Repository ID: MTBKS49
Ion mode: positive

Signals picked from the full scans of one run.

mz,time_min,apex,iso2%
109.999,0.71,1.1e3,-
638.887,0.71,3.8e2,-
384.928,0.71,3.4e2,-
268.949,0.71,2.6e2,-
182.958,0.72,1.2e3,-
223.986,0.72,1.1e3,-
198.939,0.72,6.9e2,-
112.006,0.72,6.3e2,-
111.010,0.72,5.8e2,-
184.961,0.72,5.6e2,14
200.972,0.72,5.4e2,-
183.963,0.72,5.1e2,-
225.987,0.72,4.8e2,-
640.885,0.72,4.7e2,58
224.991,0.72,4.6e2,-
110.319,0.72,4.1e2,-
382.927,0.72,4.0e2,-
128.021,0.72,3.8e2,-
384.925,0.72,3.4e2,-
639.888,0.72,3.3e2,-
151.037,0.72,3.3e2,-
125.988,0.72,2.9e2,-
398.903,0.72,2.9e2,-
110.262,0.72,2.6e2,-
312.920,0.72,2.6e2,40
110.680,0.72,2.5e2,-
383.930,0.72,2.5e2,-
400.907,0.72,2.5e2,-
131.127,0.74,7.9e2,-
114.102,0.74,5.4e2,-
322.866,0.77,6.8e2,-
336.846,0.77,3.2e2,-
320.870,0.78,5.9e2,-
290.847,0.79,1.8e3,-
206.886,0.79,1.0e3,-
122.924,0.79,9.9e2,-
380.768,0.79,8.8e2,-
292.848,0.79,5.9e2,-
464.731,0.79,4.9e2,-
716.621,0.79,4.2e2,-
382.767,0.79,4.2e2,-
722.583,0.79,4.1e2,-
800.582,0.79,3.1e2,-
208.886,0.79,2.9e2,-
550.694,0.79,2.5e2,-
542.736,0.80,5.0e2,-
458.775,0.80,4.3e2,-
544.735,0.80,2.6e2,-
292.935,0.80,1.1e3,-
210.973,0.80,5.8e2,-
392.996,0.82,1.8e3,-
175.118,0.83,7.3e2,-
296.066,0.83,5.0e2,-
222.031,0.83,3.9e2,-
185.032,0.84,1.5e3,-
104.099,0.84,1.0e3,-
104.404,0.84,6.3e2,-
104.758,0.84,4.6e2,-
104.842,0.84,4.4e2,-
105.112,0.84,4.3e2,-
105.051,0.84,3.9e2,-
171.018,0.84,3.1e2,-
252.974,0.85,5.5e2,-
130.044,0.86,1.1e3,-
148.061,0.86,6.5e2,-
219.027,0.86,3.9e2,-
353.083,0.88,4.2e2,-
215.019,0.88,4.1e2,-
304.150,0.90,2.7e2,-
147.073,0.91,1.3e3,-
263.015,0.91,7.7e2,-
383.079,0.91,5.9e2,-
133.060,0.91,5.7e2,-
499.955,0.91,4.3e2,-
513.968,0.91,2.1e3,32
645.170,0.91,6.4e2,18
475.176,0.91,4.2e2,-
622.086,0.91,4.2e2,-
476.168,0.91,3.1e2,-
489.194,0.91,2.7e2,-
184.075,0.91,2.6e2,-
476.012,0.92,1.6e3,27
490.167,0.92,6.0e2,-
753.284,0.92,3.1e2,-
951.027,0.92,2.6e2,70
396.051,0.93,2.3e3,24
584.129,0.93,1.5e3,-
570.119,0.93,1.3e3,-
504.170,0.93,9.5e2,-
586.123,0.93,5.1e2,-
935.041,0.93,3.3e2,79
571.111,0.94,5.1e2,24
783.104,0.94,4.4e2,35
614.135,0.94,3.5e2,-
244.093,0.94,3.4e2,-
308.088,0.95,1.4e3,9
555.133,0.95,6.7e2,-
745.147,0.95,6.2e2,28
277.032,0.95,3.9e2,-
1050.214,0.95,3.1e2,45
118.087,0.96,4.9e2,-
460.206,0.96,2.9e2,-
505.164,0.97,4.1e2,-
557.121,0.97,2.8e2,25
358.095,0.98,2.9e3,16
196.043,0.98,1.8e3,15
585.118,0.98,1.3e3,-
553.122,0.98,1.2e3,-
116.063,0.98,9.4e2,-
473.164,0.98,5.5e2,-
802.150,0.98,4.9e2,47
554.140,0.98,4.6e2,-
754.275,0.98,3.5e2,13
438.057,0.98,2.9e2,-
587.117,0.98,2.9e2,-
681.148,0.98,2.7e2,32
568.180,0.99,1.7e3,-
612.173,0.99,4.7e2,-
146.065,1.00,3.8e2,-
968.992,1.02,4.3e2,78
836.102,1.02,6.9e2,-
838.100,1.05,4.1e2,-
591.077,1.06,2.9e2,47
493.979,1.09,3.4e2,-
231.976,1.16,2.6e2,-
324.971,1.17,7.5e2,51
396.994,1.18,4.0e2,-
143.961,1.28,3.0e2,-
118.085,1.30,6.9e2,-
718.040,1.30,5.0e2,-
479.963,1.30,4.7e2,42
1086.178,1.30,4.4e2,-
182.031,1.30,4.2e2,-
344.085,1.30,4.2e2,-
356.158,1.30,3.4e2,-
704.021,1.30,3.4e2,-
1088.172,1.30,2.7e2,-
720.035,1.30,2.7e2,-
348.071,1.31,4.2e2,-
645.172,1.31,2.7e2,-
455.001,1.39,2.6e2,46
150.059,1.40,3.8e2,-
310.088,1.44,4.4e2,-
308.080,1.45,2.7e3,-
309.094,1.45,8.5e2,-
179.050,1.45,3.7e2,-
745.149,1.47,4.2e2,29
393.987,1.48,2.8e2,-
440.983,1.50,1.1e3,44
438.984,1.50,2.4e2,-
686.009,1.51,1.8e3,58
690.007,1.51,3.3e2,-
437.977,1.51,3.0e2,-
129.019,1.51,3.7e2,-
683.002,1.52,5.8e2,31
139.004,1.52,2.7e2,-
443.994,1.53,2.9e2,-
396.057,1.55,4.7e2,21
130.040,1.55,2.8e2,-
325.079,1.55,2.5e2,-
358.094,1.56,2.8e3,19
196.039,1.56,2.3e3,-
931.035,1.56,1.3e3,73
795.157,1.56,1.0e3,29
198.042,1.56,5.3e2,-
197.048,1.56,5.1e2,-
851.079,1.56,4.3e2,-
438.058,1.56,3.1e2,-
875.114,1.56,3.0e2,34
928.030,1.57,3.9e2,54
935.031,1.57,3.3e2,29
132.048,1.57,3.0e2,-
146.064,1.57,4.8e2,-
853.075,1.57,3.0e2,38
414.022,1.61,2.7e2,-
491.980,1.62,4.3e2,-
411.012,1.62,3.2e2,-
493.977,1.62,1.5e3,55
732.054,1.62,3.3e2,62
968.990,1.64,2.8e2,76
213.965,1.68,4.8e2,-
254.992,1.68,4.2e2,-
256.978,1.69,3.3e2,-
277.034,1.69,2.5e2,-
502.119,1.72,2.4e2,10
545.134,1.73,3.5e2,-
143.960,1.74,3.4e2,-
332.134,1.78,1.1e3,-
217.974,1.82,4.4e2,-
292.982,1.82,3.3e2,51
215.979,1.83,8.1e2,-
101.023,1.83,4.2e2,-
613.163,1.84,2.3e3,16
484.119,1.84,7.5e2,18
307.583,1.84,6.5e2,-
308.085,1.84,6.5e2,-
182.082,1.84,4.5e2,-
355.076,1.84,3.6e2,-
130.051,1.84,2.4e2,-
171.991,1.85,4.6e2,-
